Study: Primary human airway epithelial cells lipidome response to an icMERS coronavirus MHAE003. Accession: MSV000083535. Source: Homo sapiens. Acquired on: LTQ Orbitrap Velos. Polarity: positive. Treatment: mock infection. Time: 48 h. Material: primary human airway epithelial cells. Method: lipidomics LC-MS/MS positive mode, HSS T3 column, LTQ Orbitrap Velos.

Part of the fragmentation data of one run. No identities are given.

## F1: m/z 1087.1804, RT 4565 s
1002.6465 39
895.4876 30
793.8134 35
691.3684 28
668.5726 30
662.4955 31
621.9734 44
619.1669 31
531.4094 32
185.0777 37
184.0732 999
175.1378 34
153.0889 31
151.1007 30
144.8167 33
124.9991 55
120.1290 29
106.9089 36

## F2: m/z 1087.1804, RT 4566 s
1070.5177 999
1069.4712 694
1068.7675 227
1056.5312 96
1052.4995 823
1051.3925 175
1050.3810 127
1043.7330 127
1034.5435 108
1031.5044 119
1027.2279 95
1024.4199 83
1013.5239 139
975.3483 143
948.4248 86
921.1212 109
899.5686 88
735.0199 82

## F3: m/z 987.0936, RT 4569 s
970.3220 999
969.4779 499
968.6033 218
956.7787 33
952.3754 47
951.2408 38
944.2992 28
929.2610 23
928.2838 36
927.0691 86
925.5261 25
880.2325 22
647.8977 25
510.8599 22

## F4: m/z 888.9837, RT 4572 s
888.9839 999
870.9737 43
356.3891 161
352.3940 39
338.3785 21
328.3578 100
324.3625 27
310.3471 12
300.3262 111
296.3314 25
282.3158 12
272.2952 32
268.3003 7

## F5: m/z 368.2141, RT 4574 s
351.4015 56
350.4160 174
332.4019 27
310.3163 34
308.3560 30
132.1745 999

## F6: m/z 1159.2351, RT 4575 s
1142.3108 242
1141.4769 999
1130.0782 109
1127.6440 206
1116.6388 90
1115.4408 82
1103.4449 209
1102.3906 138
1100.1223 92
1099.4590 193
977.4010 89
903.4894 152
902.8170 92
878.0962 85
874.4677 116
850.1169 85
711.4451 126
569.1184 85

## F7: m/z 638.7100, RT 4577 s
638.7091 999
620.6985 80
619.6954 241
381.4285 12
357.3916 18
356.3890 13
354.4002 29
353.3973 152
352.3938 108
329.3608 15
328.3569 16
326.3688 23
325.3661 151
324.3625 125

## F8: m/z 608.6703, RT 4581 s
591.8719 361
590.9012 999
352.5535 240
296.4688 194

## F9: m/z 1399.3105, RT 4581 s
1383.7899 999
1382.8502 425
1343.5747 57
1326.8922 71
1301.7255 69
1298.8036 50
1290.1058 51
1245.7324 62
1134.3964 52
967.1768 63
954.2178 110
891.1486 58
884.8746 48
830.4272 53
788.1912 78
600.0097 66
422.3948 58
415.7237 81

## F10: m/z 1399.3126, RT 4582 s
1382.7034 999
1381.7600 216
1380.9380 83
1258.6490 55
1232.4368 56
1158.7742 74
1022.4036 81
986.0480 98
920.2625 61
752.1150 54
679.9535 57
641.8900 136
640.0234 57
619.8382 58
611.7587 68
585.8439 68
560.0103 56
489.7437 86

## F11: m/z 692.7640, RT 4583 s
676.0374 540
675.0446 999
522.8585 37
520.8424 57
356.6908 40

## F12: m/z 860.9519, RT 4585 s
860.9522 999
842.9417 38
356.3889 124
352.3936 29
338.3777 16
328.3579 16
300.3261 228
296.3311 51
282.3158 22
272.2951 6

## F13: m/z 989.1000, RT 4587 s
970.0408 345
956.7803 300
891.9474 576
890.9442 999
640.6760 306
569.3525 284
522.6060 277
494.1110 269
367.9196 270
362.2587 283
356.2120 235
184.0731 352
113.8393 221
101.0048 243
96.8551 291

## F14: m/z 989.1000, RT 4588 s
973.3636 39
972.3606 999
971.5898 429
970.7489 331
954.2462 77
953.3354 66
945.2106 34
944.4556 36
930.2201 53
929.2253 108
928.3075 27
892.3636 33
891.4573 68
734.6028 38
704.8062 43
666.9711 27
633.0540 59
414.6979 27

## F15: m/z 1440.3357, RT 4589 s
1424.0438 338
1422.8954 999
1422.2330 489
1398.0714 228
1384.8929 264
1381.8837 243
1358.3291 170
1355.6948 218
1290.7433 176
1262.6763 217
892.1852 273
889.2975 404
879.2432 453
878.2313 182
864.1454 578
862.9691 271
861.3107 407
833.2512 249

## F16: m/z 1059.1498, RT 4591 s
889.7754 47
772.7881 49
679.6693 54
651.4626 44
620.7426 44
532.8568 44
516.0837 43
364.2645 44
288.2104 42
228.1728 43
219.1419 98
201.1274 717
188.1514 48
185.0762 89
184.0734 999
173.0969 129
167.0200 43
95.0869 48

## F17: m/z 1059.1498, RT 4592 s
1043.3928 999
1042.2552 142
1002.6091 27
986.2858 21
906.3201 56

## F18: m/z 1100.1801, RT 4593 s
1082.1836 999
1036.7040 612
933.4320 560
914.4269 518
822.7176 536
821.5911 602
793.8143 545
777.4011 631
719.2619 508
535.8359 593
356.7423 513
293.6799 507
260.2842 582
256.8276 507
210.9911 513
184.0730 898
113.0651 538

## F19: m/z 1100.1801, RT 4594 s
1083.5586 999
1082.5597 893
1081.5194 226
1071.0010 67
1065.4343 377
1064.3708 141
1059.1957 59
1054.5862 88
1053.9169 69
1047.0088 72
1044.2819 63
1041.1815 197
1040.1135 283
1033.8264 65
979.9860 68
979.2490 83
867.4662 64
450.7526 60

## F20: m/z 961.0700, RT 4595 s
961.0690 887
943.0596 173
942.0562 428
651.7214 96
650.7194 39
648.7306 205
647.7269 999
646.7226 425
633.7114 85
632.7062 35
353.3972 100
352.3940 136
338.3786 22

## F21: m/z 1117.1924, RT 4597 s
1100.2456 316
1099.2476 999
1098.5945 149
1085.3762 121
1077.5422 95
1064.5635 110
1060.4265 155
1058.8214 141
1057.7656 214
1052.4114 117
1047.5665 110
1010.6259 111
1002.7119 160
883.1969 80
865.0597 86
809.4738 86
706.5494 89
556.6932 144

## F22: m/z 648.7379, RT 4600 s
648.9628 999
648.0451 462

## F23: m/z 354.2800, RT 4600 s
337.3573 338
336.4160 126
294.3344 22
175.1576 584
103.1067 999

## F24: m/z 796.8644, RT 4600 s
796.8635 999
665.7363 94
664.7316 15
647.7246 6
586.6279 6
353.3969 9
352.3934 11
184.0727 9
132.1382 14

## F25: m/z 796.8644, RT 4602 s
778.9694 42
736.9172 25
666.8208 35
666.0066 999
664.9913 164
551.7686 29
523.6787 43

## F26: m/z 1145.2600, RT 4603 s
1127.6487 999
1118.8141 86
1113.5264 106
1107.6144 115
1106.6953 160
1104.2568 144
1102.6971 82
1090.4244 230
1089.6042 254
1087.4672 124
1085.5276 146
1084.0648 90
1069.7108 113
1061.6274 77
1060.1960 84
893.9149 80
892.9764 178
552.0594 82

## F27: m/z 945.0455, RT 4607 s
945.0453 999
927.0480 29
924.5910 33
824.8945 47
694.6836 22
669.7297 20
623.8997 24
613.4053 21
590.6689 30
356.3889 66
347.0399 27
281.8714 21
167.0747 24
159.8629 20
116.1308 19
109.9232 18
97.1012 42

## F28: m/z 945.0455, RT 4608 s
928.2590 999
927.2360 281
926.4978 70
910.2018 34
909.0835 32
901.4342 25
886.9231 26
886.0026 31
884.9658 27
825.1498 29
647.2123 22
604.8838 28

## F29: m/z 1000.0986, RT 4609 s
1000.1074 999
983.0658 220
866.8890 114
796.4770 129
614.3332 122
468.1328 113
429.4187 118
378.9236 116
342.1331 107
300.3243 260
298.7192 113
296.3302 144
193.9662 140
184.0716 194
169.1701 299
140.1437 218
139.1507 124
136.0082 122

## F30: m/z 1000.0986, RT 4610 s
984.2213 659
983.2391 999
971.7141 71
971.0492 63
966.1344 77
959.4597 70
957.6174 59
955.4264 66
942.0587 69
941.2267 171
939.5961 68
916.1365 59
903.2952 115
888.3021 107
733.8921 91
716.8910 63
659.9023 60
646.8546 91

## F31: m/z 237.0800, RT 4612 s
237.0829 124
195.0360 999
134.9785 41
116.9680 363

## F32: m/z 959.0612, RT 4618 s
943.2799 37
942.3879 999
941.3477 670
940.4403 85
923.1373 52
915.2506 31
900.9604 31
648.0316 120
647.1061 281

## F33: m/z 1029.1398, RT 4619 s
1019.7365 37
1012.3450 999
1011.4259 721
1010.4683 114
996.4845 45
993.5598 60
983.8627 86
972.2996 39
970.9149 76
969.8525 169
969.0406 100
963.9478 37
686.9548 66
606.9574 36
590.9553 44
517.8163 37
371.3705 40
300.3459 53

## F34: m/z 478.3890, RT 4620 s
462.4974 264
442.5235 131
438.0398 162
437.2890 264
433.5195 999
432.7294 224
421.5166 352
420.3967 619
419.3223 485
418.3974 735
406.4954 200
389.4520 224
376.4496 153
375.3181 150
361.4449 155
351.7729 134
297.3375 143
150.0530 130

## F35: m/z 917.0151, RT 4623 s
917.0161 999
899.0047 44
356.3891 269
352.3940 64
338.3784 32
328.3574 11
300.3263 142
296.3313 34
282.3160 15

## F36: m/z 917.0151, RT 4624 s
900.3064 331
899.3132 999

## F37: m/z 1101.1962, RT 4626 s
1085.4679 293
1084.4130 999
1074.5422 54
1069.6584 53
1063.5333 76
1058.3320 100
1051.3313 76
1049.4736 58
1043.2336 65
986.6053 53
919.3265 83
906.1947 57
873.8853 85
747.4951 135
709.7015 56
637.3740 80
606.9485 82
551.0322 59

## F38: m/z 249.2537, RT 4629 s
232.1693 28
192.1384 51
132.1382 999
118.1227 375

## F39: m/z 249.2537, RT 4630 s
231.3270 23
132.7561 129
132.1493 999
118.1861 346

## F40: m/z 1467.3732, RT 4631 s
1450.7908 999
1449.9060 90
1448.9877 166
1407.9796 104
1406.9438 102
1116.4226 81
1076.6560 79
1028.6256 107
966.2023 82
907.1548 175
906.2050 498
905.2788 166
892.3273 140
891.2455 78
878.2318 79
864.9918 89
864.0769 154
750.1379 89

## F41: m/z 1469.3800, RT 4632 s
1452.8386 999
1452.1819 914
1450.9614 420
1412.8365 146
1410.9415 192
1164.5780 174
1134.7787 142
1070.4753 145
918.5635 244
917.3009 496
908.1633 147
907.2733 145
888.1002 137
876.8744 171
864.2183 154
862.1318 170
861.1782 604
552.7928 240

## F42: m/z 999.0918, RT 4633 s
982.3206 707
981.2731 999
971.6493 75
967.3966 55
964.5151 106
963.2300 78
955.0349 135
953.2845 88
943.3773 94
942.5664 67
941.1969 78
940.2266 62
939.3199 136
884.1343 84
859.3542 79
843.2677 65
747.7231 60
590.8645 58

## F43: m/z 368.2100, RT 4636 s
351.3538 71
350.4164 204
310.3419 36
132.1743 999

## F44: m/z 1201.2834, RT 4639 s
1184.6350 383
1183.4076 999
1166.1503 124
1162.7343 144
1159.3983 230
1158.2300 180
1155.5968 214
1145.4050 283
1143.6871 216
1093.9114 148
1090.5757 117
1087.3314 134
999.1658 253
867.0084 116
640.8855 120
638.6683 176
636.7388 127
616.5731 143

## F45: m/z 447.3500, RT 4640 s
361.0240 100
343.2737 51
281.0934 49
266.2931 52
246.8401 48
243.9128 52
183.1520 46
149.0233 999
109.1010 68
106.9061 48

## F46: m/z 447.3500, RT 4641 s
431.2744 227
430.4104 81
429.5117 310
418.4762 27
405.4769 32
403.4913 32
389.4417 58
387.3180 87
371.4463 21
289.2443 999
288.1702 90
235.2652 56
149.0963 61
141.9037 23
141.1537 834

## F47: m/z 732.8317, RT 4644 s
732.8317 999
184.0733 227
124.9998 8

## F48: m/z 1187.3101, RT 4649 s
1171.4175 96
1170.4476 139
1169.6294 999
1148.8337 81
1129.6531 267
1127.5610 178
1099.3700 110
1033.4020 145
943.1847 87
939.8118 104
931.1459 126
919.2622 105
879.3025 101
875.9514 132
853.0078 94
838.1204 127
751.2878 91
725.1949 172

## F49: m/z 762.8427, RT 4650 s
762.8466 420
506.5642 21
356.3888 861
338.3790 33
186.0777 72
185.0770 189
184.0734 999
124.9999 26
100.1122 48

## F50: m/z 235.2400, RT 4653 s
219.1790 67
218.1911 412
217.2633 999
193.9055 85
193.1043 817
177.2219 215
176.1847 159
175.1740 604
165.8289 38
164.1790 57
151.1985 59
149.1625 68
135.0634 41
133.0999 64
127.1714 55
108.0703 46
104.1089 40
103.0855 31

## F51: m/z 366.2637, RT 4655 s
348.2211 489
325.6875 391
280.1200 370
268.2991 563
181.0139 407
154.1201 999
154.0686 401
150.8626 369
124.1185 432
95.0855 686

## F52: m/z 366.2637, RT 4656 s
350.4285 62
349.3764 550
348.3983 999
347.7417 111
331.3205 93
324.3876 163
321.2566 64
309.1714 114
308.3612 271
305.2657 60
281.2847 67
278.1979 71
267.2939 46
225.2749 59
215.1278 73
212.2665 44
156.1505 80
132.1773 55

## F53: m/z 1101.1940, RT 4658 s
1084.5443 999
1083.6255 187
1082.7345 70
1066.6019 54
1042.7017 26
1041.3792 42
1027.8408 20
1016.0728 38
849.7341 26
744.9283 22

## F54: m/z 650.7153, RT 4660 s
633.8449 144
632.9090 999
615.7882 29
594.5846 32
592.6110 79
591.3434 44
590.5373 64

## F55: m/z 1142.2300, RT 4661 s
1133.4413 245
1125.6416 318
1124.6224 999
1123.9097 438
1100.8700 168
1098.5366 259
1089.2720 242
1084.6234 157
1082.3572 271
1079.8350 162
1071.2351 198
1057.2123 310
1020.9135 174
981.0016 303
970.6434 146
962.2849 157
596.0122 144
594.8669 195

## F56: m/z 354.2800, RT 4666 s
337.3678 295
335.8293 28
294.2906 28
175.7852 39
175.1139 472
103.1086 999

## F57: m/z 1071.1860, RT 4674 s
1071.1810 999
1067.5436 43
1058.5917 46
1032.3708 41
941.6702 43
821.3097 45
471.0992 42
411.2318 45
395.3319 42
376.7157 39
292.8574 34
240.2625 40
187.8664 36
184.0728 103
145.0544 37
111.8699 32
103.1159 34
91.1221 33

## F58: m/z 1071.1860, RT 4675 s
1055.3438 84
1054.5027 999
1053.5493 855
1052.8385 459
1036.5032 126
1035.2679 84
1013.5553 79
1009.0822 69
987.0475 148
986.3729 187
879.9913 75
823.6858 66
819.7179 76
817.3076 66
747.1683 57
605.9858 85
577.8524 74
409.0656 64

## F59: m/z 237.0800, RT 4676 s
237.0830 122
195.0361 999
134.9785 41
116.9680 363

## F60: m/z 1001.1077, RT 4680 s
992.2740 90
985.3591 99
984.3732 752
983.4569 999
982.7369 213
971.3762 135
957.4591 163
955.3042 109
942.0116 431
941.0684 434
924.0990 81
916.9005 254
916.2842 198
913.3684 103
838.8656 79
820.1610 92
797.0668 86
745.2235 87

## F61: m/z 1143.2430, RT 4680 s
1137.4720 490
1057.3405 476
986.2772 518
875.8338 434
624.1823 539
531.7403 439
429.2116 478
381.0190 456
337.4191 608
289.0939 471
273.0640 477
267.8235 462
201.1264 999
142.1135 508
118.0225 479

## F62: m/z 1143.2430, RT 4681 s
1141.2455 115
1138.1737 188
1127.7441 381
1126.4961 999
1085.2400 191
1084.2583 155
1059.2335 209
1057.5255 160
1056.6880 227
963.0151 114
947.9833 143
892.9357 115
891.9288 509
814.8228 154
812.3285 157
798.1353 149
639.5402 131
589.3102 120

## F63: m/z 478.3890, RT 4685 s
461.5109 999
459.6895 620
450.0165 108
443.3267 147
442.4301 194
436.7003 201
435.8046 126
419.7888 456
417.7593 149
415.4745 151
408.7242 91
393.4858 362
390.2734 205
379.3430 134
377.3879 97
374.4580 79
346.9854 84
168.1338 109

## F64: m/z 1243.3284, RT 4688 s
1232.7800 130
1225.9227 999
1225.0945 169
1213.7998 134
1188.8064 121
1184.1910 220
1153.1594 164
1055.9894 148
1002.6912 150
859.0607 164
838.8771 124
814.1404 138
682.7767 236
682.1440 286
681.0238 237
666.9061 296
664.6581 238
638.8306 231

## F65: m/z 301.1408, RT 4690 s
269.3328 197
265.3190 918
257.3091 494
256.1895 180
247.9290 190
245.1317 221
243.2991 426
230.1776 227
222.0142 178
218.2728 999
216.2667 160
199.2513 168
198.2128 359
187.7889 244
185.1974 362
183.2369 159
157.0911 342
105.1122 158

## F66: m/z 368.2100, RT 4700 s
351.3472 101
326.3806 22
310.2906 34
132.1654 999

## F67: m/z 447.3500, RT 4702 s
431.2563 193
430.3671 85
429.4753 225
428.5060 22
405.4718 31
404.7756 27
389.3460 73
387.4117 67
363.1701 29
307.2949 245
289.2302 999
149.0547 96
141.1381 639

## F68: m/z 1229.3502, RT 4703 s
1214.8595 330
1212.8389 179
1211.4835 999
1193.5148 304
1185.4783 312
1174.5616 633
1172.4629 200
1144.5593 336
1143.0764 255
1121.3689 195
946.3967 190
917.5933 274
900.2531 215
770.0226 209
766.2372 226
642.8484 242
640.8786 187
624.8766 203

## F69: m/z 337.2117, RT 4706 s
305.7536 81
296.3535 99
295.3459 227
277.2975 999
267.0856 192
255.2033 69
253.1288 75
252.1400 106
239.3023 222
238.2955 348
237.2632 171
235.2061 104
220.7727 108
193.2006 72
180.2271 162
179.2039 392
119.1321 62

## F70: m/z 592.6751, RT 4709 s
575.6213 952
574.7393 999
533.5264 340

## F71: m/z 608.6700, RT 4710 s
591.8840 399
590.9268 999
352.5737 221
296.5160 201

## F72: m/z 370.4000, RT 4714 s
362.2414 80
353.3891 999
329.2585 306
327.7707 70
325.3769 86
313.2995 70
312.2675 311
311.2956 170
310.2853 699
288.9468 75
285.2142 181
281.3178 92
250.2699 69
243.1959 71
235.0432 68
227.2761 183
195.2023 170
85.1192 74

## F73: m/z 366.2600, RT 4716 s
350.2833 36
348.4029 999
347.3946 45
336.3401 41
324.3602 38
321.2871 45
309.2759 62
308.2586 141
307.2185 100
306.3486 141
304.2773 42
281.3061 37
279.2157 37
267.1823 63
254.2573 72
239.2530 47
204.1938 51
154.1172 160

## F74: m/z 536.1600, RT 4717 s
503.1076 94
476.8701 488
451.8622 59
434.8600 43
417.8569 229
415.0363 548
359.0285 149
344.9764 116
341.0175 58
320.9193 78
302.9077 49
299.0617 999
281.0511 529
239.0948 64
223.0633 73
221.0842 98
167.0555 149
149.0449 363
